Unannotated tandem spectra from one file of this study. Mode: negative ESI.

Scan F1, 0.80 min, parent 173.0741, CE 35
155.024   100

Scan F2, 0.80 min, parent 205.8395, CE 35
98.024   6, 125.024   5, 125.873   50
140.972   7, 146.046   14, 149.045   10
161.850   100, 187.061   6, 188.020   6
188.859   8

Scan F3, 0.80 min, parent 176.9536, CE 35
158.839   100

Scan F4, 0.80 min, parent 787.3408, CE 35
364.153   5, 478.206   50, 479.211   7
496.218   100, 497.221   14, 572.229   5
689.282   12, 743.345   7, 769.326   14
770.322   5

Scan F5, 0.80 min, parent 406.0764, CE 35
308.034   100, 309.008   5

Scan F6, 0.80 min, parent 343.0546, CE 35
167.021   100, 168.024   9, 224.023   3
228.062   3, 243.062   4, 245.067   5
246.005   19, 300.005   9, 308.916   2
326.997   2

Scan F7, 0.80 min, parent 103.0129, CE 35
59.019   100

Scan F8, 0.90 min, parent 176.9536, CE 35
158.908   100

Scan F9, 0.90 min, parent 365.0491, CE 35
214.928   4, 266.089   3, 267.072   100
268.075   8, 275.124   5, 321.166   3
346.816   7, 347.145   8, 347.811   5
348.131   5

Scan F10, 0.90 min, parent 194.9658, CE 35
97.007   4, 176.844   100

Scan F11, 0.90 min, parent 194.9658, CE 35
176.875   100

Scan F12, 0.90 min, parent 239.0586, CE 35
123.982   100

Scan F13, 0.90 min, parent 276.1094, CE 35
258.053   100, 259.035   15

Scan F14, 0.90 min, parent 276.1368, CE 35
258.060   100, 259.003   13

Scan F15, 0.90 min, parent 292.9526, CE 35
194.875   100

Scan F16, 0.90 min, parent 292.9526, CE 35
194.922   100

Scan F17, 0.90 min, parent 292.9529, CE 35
194.945   100

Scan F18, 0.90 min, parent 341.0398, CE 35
243.051   100, 243.923   3, 244.013   3

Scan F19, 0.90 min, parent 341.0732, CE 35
243.037   100, 243.986   3, 243.993   3

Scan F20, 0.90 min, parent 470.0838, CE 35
131.034   8, 194.946   10, 229.011   8
258.074   12, 294.050   12, 313.032   8
356.051   21, 372.106   100, 373.109   8
452.762   6

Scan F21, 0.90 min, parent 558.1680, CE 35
293.087   32, 337.077   100, 338.080   6
396.114   5, 396.971   2, 457.119   5

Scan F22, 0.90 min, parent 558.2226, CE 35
293.118   19, 336.916   27, 337.112   79
396.154   31, 438.168   23, 457.164   15
460.039   54, 468.181   51, 498.194   100
499.198   17

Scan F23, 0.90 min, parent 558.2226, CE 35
293.118   32, 314.938   2, 337.112   100
338.115   8, 365.109   3, 396.154   3
457.165   9, 468.182   3, 498.195   8
541.242   12

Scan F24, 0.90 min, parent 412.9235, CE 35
314.870   100, 394.887   2

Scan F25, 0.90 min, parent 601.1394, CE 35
399.150   41, 438.161   15, 439.085   36
502.733   23, 503.127   10, 503.161   100
503.749   18, 504.164   11, 583.126   15
583.706   36

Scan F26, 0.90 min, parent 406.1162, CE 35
308.054   100, 309.024   12

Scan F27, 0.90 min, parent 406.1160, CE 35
308.103   100, 309.042   13

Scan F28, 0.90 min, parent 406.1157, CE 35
308.016   100, 308.994   3, 309.018   3

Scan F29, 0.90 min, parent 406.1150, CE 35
308.068   100, 308.963   4, 309.053   4

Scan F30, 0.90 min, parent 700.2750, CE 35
602.221   100, 603.131   21
